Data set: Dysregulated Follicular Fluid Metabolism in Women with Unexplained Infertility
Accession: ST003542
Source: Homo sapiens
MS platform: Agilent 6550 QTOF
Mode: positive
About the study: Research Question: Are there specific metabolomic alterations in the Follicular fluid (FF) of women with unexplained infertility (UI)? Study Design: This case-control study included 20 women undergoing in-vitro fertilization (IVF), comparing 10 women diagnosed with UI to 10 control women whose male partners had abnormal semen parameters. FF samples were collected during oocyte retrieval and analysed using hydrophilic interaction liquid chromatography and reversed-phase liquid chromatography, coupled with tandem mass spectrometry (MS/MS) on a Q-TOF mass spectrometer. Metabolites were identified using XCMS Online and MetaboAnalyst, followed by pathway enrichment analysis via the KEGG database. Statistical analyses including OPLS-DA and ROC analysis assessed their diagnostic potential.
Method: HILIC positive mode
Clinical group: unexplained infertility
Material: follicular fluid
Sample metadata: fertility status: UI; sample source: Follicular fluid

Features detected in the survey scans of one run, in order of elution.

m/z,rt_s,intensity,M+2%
153.0639,1250,1.3e3,-
318.0998,1250,1.3e3,-
749.5109,1250,1.3e3,-
214.1181,1250,1.2e3,-
619.4340,1250,1.2e3,-
463.2986,1250,1.2e3,-
342.2663,1250,1.2e3,-
321.1645,1250,1.2e3,-
545.3988,1250,1.1e3,-
358.2259,1250,1.1e3,-
796.4136,1256,2.4e3,-
800.4082,1256,2.3e3,-
222.0775,1256,1.4e3,-
512.4994,1256,1.4e3,-
414.3229,1256,1.3e3,-
291.0856,1256,1.2e3,-
492.2453,1256,1.1e3,-
183.1333,1256,1.0e3,-
834.6085,1256,9.6e2,-
293.1141,1260,1.7e3,-
381.1869,1260,1.6e3,-
351.0583,1260,1.1e3,-
430.3183,1260,9.4e2,-
547.1648,1265,2.6e3,-
802.4049,1265,1.3e3,-
114.0647,1265,1.3e3,-
206.1376,1265,1.3e3,-
786.5949,1270,2.1e3,-
426.2160,1270,1.4e3,-
400.3862,1270,1.3e3,-
330.3334,1270,1.1e3,-
227.1188,1270,1.1e3,-
608.3842,1270,1.0e3,-
259.1108,1275,1.3e3,-
564.5803,1275,1.2e3,-
681.4800,1275,1.2e3,-
290.1206,1275,1.1e3,-
419.2727,1275,1.1e3,-
353.0590,1275,1.1e3,-
774.5942,1279,1.5e3,-
794.4169,1279,1.2e3,-
309.1809,1279,1.2e3,-
452.2480,1279,1.1e3,-
324.1594,1279,1.0e3,-
798.4108,1284,2.8e3,-
424.2252,1284,1.3e3,-
123.0537,1284,1.3e3,-
639.6188,1284,1.2e3,-
624.5352,1284,1.1e3,-
281.1467,1289,1.7e3,-
815.6310,1289,1.7e3,-
816.3816,1289,1.6e3,-
448.6634,1289,1.5e3,-
388.7086,1289,1.2e3,-
624.6212,1289,1.2e3,-
504.6250,1289,1.0e3,-
709.4932,1294,1.1e3,-
395.2281,1294,9.5e2,-
814.3847,1299,1.8e3,-
737.5395,1299,1.2e3,-
330.7502,1299,1.2e3,-
818.3784,1299,1.1e3,-
446.6668,1304,1.5e3,-
542.8210,1304,1.3e3,-
418.1695,1304,1.3e3,-
191.1516,1309,1.7e3,-
432.1869,1309,1.5e3,-
311.1970,1309,1.3e3,-
308.9908,1309,1.3e3,-
148.0856,1309,1.0e3,-
419.2717,1314,1.2e3,-
288.9410,1318,4.4e3,-
589.2179,1318,4.1e3,-
309.0345,1318,3.8e3,-
416.1741,1318,1.4e3,-
453.2274,1318,1.3e3,-
759.1704,1324,3.3e3,-
224.1235,1324,1.9e3,-
430.1885,1324,1.8e3,-
127.1266,1324,1.3e3,-
284.3285,1324,1.2e3,-
132.1002,1324,1.1e3,-
517.3662,1328,1.8e3,-
561.3918,1328,1.6e3,-
605.4167,1328,1.3e3,-
305.3001,1328,1.3e3,-
497.4198,1328,1.1e3,-
311.1243,1333,7.5e3,-
138.1000,1333,1.3e3,-
183.1310,1333,1.3e3,-
258.2766,1333,1.3e3,-
404.1502,1333,1.1e3,-
346.1763,1333,1.1e3,-
363.3073,1333,1.1e3,-
339.3698,1338,3.5e3,-
281.1496,1338,2.1e3,-
355.3654,1338,1.6e3,-
294.3125,1338,1.1e3,-
645.4916,1338,1.0e3,-
387.1338,1344,4.1e3,-
583.2302,1344,1.9e3,-
285.2080,1344,1.7e3,-
445.0918,1344,1.4e3,-
327.2490,1344,1.1e3,-
766.5330,1344,1.1e3,-
319.2851,1344,1.1e3,-
406.2155,1344,1.0e3,-
144.0789,1344,9.9e2,-
429.1179,1348,3.7e3,-
385.1758,1348,3.3e3,-
487.0757,1348,2.0e3,-
431.0761,1348,1.9e3,-
431.1153,1348,1.6e3,-
249.1520,1348,1.4e3,-
128.1167,1348,1.3e3,-
338.1691,1348,1.2e3,-
343.1286,1353,7.4e3,-
415.1019,1353,4.9e3,-
373.1182,1353,4.6e3,-
359.1037,1353,2.2e3,-
473.0605,1353,2.0e3,-
569.2148,1353,2.0e3,-
401.0868,1353,1.8e3,-
475.0574,1353,1.8e3,-
417.0993,1353,1.3e3,-
282.1860,1353,1.2e3,-
608.3839,1353,1.2e3,-
243.1368,1357,1.5e3,-
